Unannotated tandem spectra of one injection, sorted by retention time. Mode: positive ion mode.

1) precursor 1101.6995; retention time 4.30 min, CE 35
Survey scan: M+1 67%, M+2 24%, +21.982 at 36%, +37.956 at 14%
339.1601(4%)
357.0712(2%)
372.3820(2%)
391.3369(3%)
485.2418(12%)
486.2674(9%)
504.3215(4%)
514.1774(3%)
536.2759(3%)
607.2913(9%)
619.4020(2%)
632.2883(4%)
647.3022(20%)
648.3979(6%)
665.2866(100%)
666.3273(16%)
745.3639(4%)
834.3109(4%)
859.4615(3%)
891.5254(6%)
892.3785(12%)
970.6079(2%)
971.4159(2%)
988.4792(3%)
1043.3944(36%)
1044.3777(4%)
1083.5946(25%)
1084.6862(10%)

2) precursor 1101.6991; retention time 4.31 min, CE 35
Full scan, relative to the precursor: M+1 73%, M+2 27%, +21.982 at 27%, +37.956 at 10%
339.1062(4%)
372.2943(2%)
485.2496(7%)
486.1538(6%)
504.2749(3%)
514.2489(4%)
536.2656(4%)
607.2911(8%)
632.4240(4%)
633.3270(2%)
647.2908(22%)
648.3536(8%)
665.2567(100%)
666.2095(32%)
667.2142(3%)
745.6036(3%)
834.3486(6%)
859.4259(3%)
875.2263(4%)
891.4503(3%)
892.3215(15%)
893.2946(5%)
1043.3893(30%)
1044.4338(20%)
1045.2648(4%)
1083.4961(18%)
1084.5831(12%)
1085.6780(4%)

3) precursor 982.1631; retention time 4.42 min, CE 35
509.1999(4%)
605.6954(2%)
607.4419(3%)
801.1962(4%)
801.8555(7%)
802.5369(4%)
810.5748(100%)
829.4393(5%)
837.0707(4%)
840.8054(2%)
908.0450(5%)
908.8684(11%)
917.1697(3%)
934.4858(7%)
935.2667(6%)
936.1718(7%)
949.1124(3%)
950.0179(3%)
950.8522(4%)
957.4438(11%)
958.3031(4%)
959.5018(8%)
960.4791(13%)
961.6733(3%)
962.8732(3%)
964.0459(5%)
965.1542(5%)
965.9076(3%)

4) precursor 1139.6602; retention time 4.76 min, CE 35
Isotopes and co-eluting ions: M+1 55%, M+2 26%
914.4514(1%)
1010.5833(4%)
1011.5905(3%)
1053.6338(3%)
1054.6794(2%)
1079.6434(1%)
1081.6102(100%)
1082.6099(54%)
1083.5872(2%)
1111.6522(2%)
1112.7216(2%)
1121.0653(2%)
1121.6676(34%)
1122.6287(21%)

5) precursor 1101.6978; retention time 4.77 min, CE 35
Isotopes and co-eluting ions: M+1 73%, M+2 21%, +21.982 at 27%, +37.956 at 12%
339.2320(4%)
391.2414(3%)
485.3940(12%)
486.3697(9%)
504.2039(4%)
514.3384(3%)
536.3013(3%)
598.3127(2%)
607.3087(8%)
608.3409(3%)
632.3245(4%)
647.2898(18%)
648.3051(6%)
665.3298(100%)
666.2930(36%)
667.2914(6%)
745.2684(3%)
834.3640(4%)
859.3586(3%)
891.4161(5%)
892.3872(14%)
893.4297(6%)
1043.4430(31%)
1044.4916(17%)
1045.4047(3%)
1083.5505(20%)
1084.5304(11%)
1085.6766(4%)

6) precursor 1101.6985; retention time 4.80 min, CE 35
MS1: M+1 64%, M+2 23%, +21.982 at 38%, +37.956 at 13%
339.3214(4%)
391.3146(2%)
485.3924(10%)
486.3575(9%)
504.2853(3%)
514.3501(2%)
536.3818(3%)
598.4301(2%)
607.4096(8%)
608.4160(3%)
632.3785(3%)
647.3752(18%)
648.4111(6%)
665.4106(100%)
666.3140(29%)
667.4072(3%)
745.3512(3%)
746.3341(2%)
834.3391(4%)
859.4475(4%)
891.6595(5%)
892.4822(12%)
893.4382(5%)
1043.4530(31%)
1044.4788(16%)
1083.5731(20%)
1084.5699(12%)
1085.5840(3%)

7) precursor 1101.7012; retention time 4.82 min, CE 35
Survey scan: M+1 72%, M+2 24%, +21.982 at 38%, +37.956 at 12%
339.2968(5%)
357.2961(1%)
372.3403(1%)
391.3627(2%)
485.3289(12%)
486.3356(8%)
504.2834(4%)
514.3237(2%)
536.2350(3%)
598.3889(2%)
607.2797(9%)
619.3738(1%)
632.3710(5%)
647.3176(20%)
648.3643(2%)
665.2725(100%)
666.2955(5%)
745.3259(3%)
834.3097(5%)
859.4169(4%)
874.4972(1%)
891.5148(7%)
892.3622(12%)
970.5192(2%)
988.4880(3%)
1043.4446(39%)
1083.5825(25%)
1084.6776(4%)

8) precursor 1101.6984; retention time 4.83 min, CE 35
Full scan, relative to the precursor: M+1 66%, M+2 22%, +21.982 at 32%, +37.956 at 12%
339.2932(6%)
357.2282(2%)
372.2798(3%)
485.3455(11%)
486.2581(7%)
504.2102(4%)
536.3544(4%)
598.3524(3%)
607.1973(10%)
608.2076(3%)
632.3345(4%)
647.2538(15%)
648.2643(3%)
665.2655(100%)
666.3033(28%)
745.2654(6%)
746.2712(2%)
834.1854(6%)
859.3672(4%)
874.2550(2%)
875.1251(2%)
891.3405(4%)
892.3295(16%)
893.3223(4%)
1043.3918(31%)
1044.3700(13%)
1083.5750(21%)
1084.5504(12%)

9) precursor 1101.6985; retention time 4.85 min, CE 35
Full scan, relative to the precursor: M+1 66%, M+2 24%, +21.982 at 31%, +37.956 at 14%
339.1801(5%)
372.2487(1%)
391.2565(3%)
485.3134(12%)
486.3046(8%)
504.3149(4%)
514.3425(3%)
536.2466(3%)
598.3003(2%)
607.3428(9%)
619.3723(1%)
632.3853(4%)
647.3600(19%)
648.3994(2%)
665.2764(100%)
666.3749(3%)
745.3295(3%)
834.3400(5%)
859.4200(4%)
874.4679(1%)
891.3829(6%)
892.3480(13%)
970.4124(2%)
988.4143(2%)
1043.3677(40%)
1073.4808(2%)
1083.5549(24%)
1084.6803(3%)

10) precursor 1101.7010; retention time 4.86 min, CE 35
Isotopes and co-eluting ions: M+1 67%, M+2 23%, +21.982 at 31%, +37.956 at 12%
339.2505(5%)
357.4088(1%)
372.2663(2%)
391.3243(2%)
485.3478(12%)
486.2954(8%)
504.2534(4%)
514.2845(2%)
536.3904(3%)
598.3810(2%)
607.2894(10%)
632.3052(4%)
647.2963(21%)
648.3187(2%)
665.2961(100%)
666.2567(6%)
745.3127(4%)
834.3333(4%)
859.3574(4%)
874.4445(2%)
891.6388(7%)
892.4327(12%)
970.4449(3%)
988.4180(2%)
1043.4059(40%)
1073.5620(1%)
1083.5508(26%)
1084.5833(5%)

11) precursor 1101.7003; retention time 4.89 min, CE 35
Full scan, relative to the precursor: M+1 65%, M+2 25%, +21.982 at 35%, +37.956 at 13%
339.1506(7%)
391.2564(3%)
485.2289(14%)
486.2302(11%)
504.3174(4%)
514.1331(3%)
536.3572(4%)
598.2615(2%)
607.1847(11%)
632.2598(5%)
647.2734(20%)
648.4734(6%)
665.2594(100%)
666.3553(23%)
745.2139(4%)
834.2933(6%)
859.3049(3%)
875.2611(2%)
891.6575(3%)
892.3951(12%)
893.3781(2%)
970.4330(3%)
971.5323(2%)
988.4860(2%)
1043.3933(33%)
1044.4924(4%)
1083.5289(24%)
1084.6267(10%)

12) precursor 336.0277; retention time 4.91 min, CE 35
164.1992(72%)
167.1191(44%)
238.0524(11%)
261.1377(24%)
262.2657(17%)
263.2124(67%)
268.1002(9%)
268.9551(12%)
272.2922(12%)
276.3208(11%)
277.3007(9%)
283.0361(30%)
288.0086(34%)
288.9965(11%)
291.1681(100%)
292.2515(22%)
293.1733(15%)
300.7293(9%)
304.2415(18%)
305.2286(14%)
307.8782(17%)
308.9390(11%)
311.3743(9%)
317.2264(21%)
321.9453(10%)
323.6943(8%)
329.8178(26%)
334.1258(9%)

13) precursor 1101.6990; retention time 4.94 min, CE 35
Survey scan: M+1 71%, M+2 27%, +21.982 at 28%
339.2549(4%)
357.1819(2%)
391.2230(2%)
485.2758(12%)
486.3224(8%)
504.2485(3%)
514.2981(3%)
536.2598(4%)
607.2111(8%)
608.2914(2%)
619.2388(2%)
632.3151(4%)
647.2495(22%)
648.3848(6%)
665.2426(100%)
666.3455(18%)
745.1276(3%)
834.3190(4%)
859.2919(4%)
874.3744(2%)
891.5228(3%)
892.4480(13%)
970.3981(2%)
988.5328(2%)
1043.3466(33%)
1044.5696(5%)
1083.5522(24%)
1084.6543(10%)

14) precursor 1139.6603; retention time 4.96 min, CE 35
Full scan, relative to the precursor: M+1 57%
879.4595(1%)
914.6266(2%)
1010.5726(5%)
1011.6338(2%)
1053.5641(2%)
1054.5643(3%)
1079.6185(2%)
1081.6178(100%)
1082.6237(58%)
1083.6719(2%)
1111.5540(3%)
1112.6300(1%)
1121.5564(39%)
1122.5941(24%)

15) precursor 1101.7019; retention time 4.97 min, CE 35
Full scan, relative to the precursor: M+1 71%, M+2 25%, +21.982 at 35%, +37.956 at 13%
339.1429(5%)
357.3013(2%)
485.2710(13%)
486.2637(10%)
504.1475(4%)
514.2822(3%)
536.2621(4%)
598.3531(3%)
607.2455(13%)
608.3822(4%)
632.3669(5%)
647.2643(17%)
648.3528(7%)
665.2369(100%)
666.2139(24%)
745.3929(3%)
746.3347(3%)
834.1091(3%)
859.4081(3%)
891.6436(8%)
892.4148(9%)
893.3857(4%)
970.3369(3%)
988.4147(2%)
1043.4119(29%)
1044.4569(8%)
1083.5743(19%)
1084.5548(10%)

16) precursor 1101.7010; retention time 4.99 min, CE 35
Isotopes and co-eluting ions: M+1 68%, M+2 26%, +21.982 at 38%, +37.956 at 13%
339.0654(8%)
372.2326(2%)
391.3493(2%)
485.3361(16%)
486.3396(8%)
504.2346(3%)
536.2733(4%)
607.2115(9%)
608.5056(3%)
632.2480(6%)
647.2690(27%)
648.3933(7%)
665.2596(100%)
666.2476(24%)
745.2009(4%)
746.4319(2%)
833.5630(3%)
834.4407(4%)
859.2174(4%)
891.3334(4%)
892.3892(13%)
893.4943(3%)
970.6143(2%)
988.3900(6%)
1043.3817(34%)
1044.3989(11%)
1083.5302(19%)
1084.5197(12%)

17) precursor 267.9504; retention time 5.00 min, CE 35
138.1437(3%)
140.0712(1%)
166.0578(7%)
167.0845(6%)
168.1471(5%)
169.1177(3%)
174.0398(4%)
175.1143(2%)
176.1012(6%)
177.1050(2%)
202.0193(22%)
202.9878(9%)
203.9560(41%)
205.0569(5%)
212.0527(3%)
222.9596(1%)
224.9654(4%)
237.9527(5%)
239.0474(10%)
239.9799(100%)
241.0460(9%)

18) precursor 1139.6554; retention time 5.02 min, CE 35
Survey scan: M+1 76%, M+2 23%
897.6223(1%)
1010.6212(4%)
1011.5897(2%)
1053.6090(2%)
1054.5846(2%)
1079.6144(3%)
1081.5892(100%)
1082.5930(60%)
1083.6080(2%)
1111.5569(2%)
1112.7487(2%)
1121.6516(38%)
1122.6526(23%)

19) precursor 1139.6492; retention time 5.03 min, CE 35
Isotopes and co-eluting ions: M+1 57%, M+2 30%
833.5911(1%)
879.2618(1%)
897.5680(1%)
914.5126(2%)
1010.4948(4%)
1011.6450(2%)
1037.6356(1%)
1053.6458(2%)
1054.6327(1%)
1077.8854(1%)
1079.6830(4%)
1080.9746(10%)
1081.6274(100%)
1082.6034(65%)
1083.7053(4%)
1111.6327(3%)
1112.5978(1%)
1119.7491(1%)
1121.6119(48%)
1122.6130(25%)
1123.7942(3%)

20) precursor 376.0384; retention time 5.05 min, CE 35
307.9230(100%)
309.0570(12%)

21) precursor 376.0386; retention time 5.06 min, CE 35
307.9763(100%)
308.9916(10%)

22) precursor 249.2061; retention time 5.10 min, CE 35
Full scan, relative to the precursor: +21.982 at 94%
115.0049(31%)
116.1118(2%)
133.1411(1%)
173.0089(100%)
174.0582(6%)
175.0605(7%)
191.1445(1%)
193.1657(1%)
208.0959(1%)
209.0774(2%)
230.9433(8%)
232.1946(2%)

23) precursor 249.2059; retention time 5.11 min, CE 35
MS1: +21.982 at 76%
101.0860(6%)
115.0899(29%)
116.0755(1%)
133.0512(1%)
135.0557(1%)
159.0527(1%)
173.0236(100%)
174.2045(6%)
175.1387(6%)
190.9773(1%)
207.1861(2%)
208.0344(1%)
208.9843(2%)
231.0913(6%)
232.1231(2%)

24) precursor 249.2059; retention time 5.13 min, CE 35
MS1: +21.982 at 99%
115.0033(30%)
115.9494(1%)
132.9859(3%)
173.0188(100%)
175.1926(6%)
191.1239(1%)
208.9941(2%)
230.0514(2%)
230.9983(5%)

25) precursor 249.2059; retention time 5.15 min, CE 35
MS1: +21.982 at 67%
101.0496(4%)
114.9685(31%)
117.0848(10%)
135.0958(1%)
172.9969(100%)
174.0168(6%)
175.1393(5%)
191.1405(2%)
206.9878(2%)
208.9305(2%)
230.1538(2%)
230.9743(6%)

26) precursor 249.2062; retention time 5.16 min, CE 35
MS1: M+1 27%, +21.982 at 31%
101.1154(6%)
115.0739(27%)
173.0479(100%)
174.1521(5%)
175.0241(5%)
206.9922(2%)
208.9635(1%)
230.1961(1%)
231.1262(6%)
232.1926(1%)

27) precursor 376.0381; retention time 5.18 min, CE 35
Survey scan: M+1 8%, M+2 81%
307.9800(100%)
309.0384(12%)

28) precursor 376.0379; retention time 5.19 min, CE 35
307.9406(100%)
309.0040(11%)

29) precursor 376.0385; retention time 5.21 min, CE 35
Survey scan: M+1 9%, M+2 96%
307.9828(100%)
308.9780(9%)

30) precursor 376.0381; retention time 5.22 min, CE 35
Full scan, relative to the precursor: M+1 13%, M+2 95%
307.9160(100%)
309.0397(11%)

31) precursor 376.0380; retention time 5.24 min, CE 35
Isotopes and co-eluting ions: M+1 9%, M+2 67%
307.9344(100%)
309.0246(14%)

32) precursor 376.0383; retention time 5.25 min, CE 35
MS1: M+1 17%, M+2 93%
307.9388(100%)
309.0308(11%)

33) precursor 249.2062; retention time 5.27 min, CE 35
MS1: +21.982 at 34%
115.1178(31%)
133.0351(2%)
135.1321(1%)
173.1170(100%)
175.1183(6%)
193.1581(1%)
209.0525(2%)
230.1934(1%)
230.9561(6%)

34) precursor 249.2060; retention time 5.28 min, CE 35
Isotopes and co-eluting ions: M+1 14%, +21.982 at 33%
101.1264(5%)
115.0199(32%)
115.9221(1%)
117.1458(11%)
173.0159(100%)
174.1619(6%)
175.0041(6%)
231.0617(5%)

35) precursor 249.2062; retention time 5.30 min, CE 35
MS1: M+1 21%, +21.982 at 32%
133.0591(2%)
173.1268(100%)
174.2036(7%)
175.0892(8%)
191.1900(1%)
209.0542(1%)
231.2030(5%)

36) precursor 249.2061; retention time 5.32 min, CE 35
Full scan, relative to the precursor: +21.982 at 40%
115.0180(28%)
117.0622(11%)
173.0068(100%)
174.1207(6%)
175.1293(5%)
208.9814(1%)
231.0430(4%)

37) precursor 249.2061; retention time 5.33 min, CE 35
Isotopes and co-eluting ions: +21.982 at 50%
115.0313(36%)
173.0915(100%)
174.1185(6%)
175.0426(6%)
191.1191(2%)
207.0439(1%)
209.0527(1%)
230.0628(1%)
230.9612(6%)

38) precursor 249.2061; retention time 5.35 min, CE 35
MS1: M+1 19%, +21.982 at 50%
101.0126(6%)
173.1165(100%)
175.1883(7%)
191.1653(2%)
207.0329(1%)
208.9294(1%)
231.0392(5%)

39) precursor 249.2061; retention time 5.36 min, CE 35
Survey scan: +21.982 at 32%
101.1392(7%)
115.0062(35%)
132.8467(1%)
173.0608(100%)
174.0774(6%)
175.1225(7%)
191.0505(2%)
207.0351(1%)
209.1673(1%)
231.1619(4%)

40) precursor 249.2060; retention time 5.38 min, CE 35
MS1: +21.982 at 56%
115.0836(29%)
133.0416(2%)
171.9596(4%)
173.0057(100%)
174.0146(5%)
174.9654(6%)
209.0741(1%)
230.8112(8%)

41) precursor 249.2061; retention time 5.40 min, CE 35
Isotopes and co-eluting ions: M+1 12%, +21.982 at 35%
101.0748(5%)
114.9908(31%)
116.0684(2%)
117.0760(10%)
132.9838(2%)
173.0157(100%)
174.0105(5%)
175.1241(5%)
231.1219(5%)

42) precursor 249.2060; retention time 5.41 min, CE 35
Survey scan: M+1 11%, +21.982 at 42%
101.0309(6%)
115.0383(32%)
117.0855(11%)
173.0055(100%)
174.1128(6%)
175.0486(8%)
206.9926(2%)
209.1104(1%)
231.0252(6%)

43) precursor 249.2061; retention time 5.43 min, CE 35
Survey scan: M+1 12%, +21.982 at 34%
101.0523(5%)
115.0066(32%)
117.0973(12%)
133.0539(1%)
159.1333(1%)
173.0497(100%)
174.1233(7%)
175.0872(7%)
191.0282(1%)
206.8248(1%)
230.9476(6%)

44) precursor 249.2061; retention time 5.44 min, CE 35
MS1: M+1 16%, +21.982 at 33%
101.1071(7%)
115.1101(33%)
117.1250(13%)
133.1485(2%)
135.1342(1%)
173.0588(100%)
174.1622(7%)
175.0630(7%)
191.1198(2%)
209.0276(1%)
231.0846(6%)

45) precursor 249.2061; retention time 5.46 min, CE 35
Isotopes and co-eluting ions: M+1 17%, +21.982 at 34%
101.1134(5%)
115.0399(31%)
133.0934(2%)
173.0065(100%)
174.2203(6%)
175.1169(7%)
191.0543(1%)
206.9249(1%)
209.0190(2%)
230.9193(4%)

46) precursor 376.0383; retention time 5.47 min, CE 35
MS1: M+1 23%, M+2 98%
307.9109(100%)
309.0418(12%)

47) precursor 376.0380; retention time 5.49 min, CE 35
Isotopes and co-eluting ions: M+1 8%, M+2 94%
307.9354(100%)
308.9163(13%)

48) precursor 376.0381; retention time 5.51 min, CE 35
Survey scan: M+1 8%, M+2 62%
307.9214(100%)
308.9938(12%)

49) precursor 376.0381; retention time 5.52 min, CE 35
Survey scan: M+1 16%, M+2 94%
307.9352(100%)
308.9222(13%)

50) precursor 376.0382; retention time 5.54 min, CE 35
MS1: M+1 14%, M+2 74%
307.9424(100%)
309.0292(12%)

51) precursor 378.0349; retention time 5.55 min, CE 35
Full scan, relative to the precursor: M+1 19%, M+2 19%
307.9539(8%)
309.2599(27%)
309.9808(100%)
311.0827(11%)

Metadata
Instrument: LTQ-FT (Thermo Fisher Scientific)
Run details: blank injection
Title: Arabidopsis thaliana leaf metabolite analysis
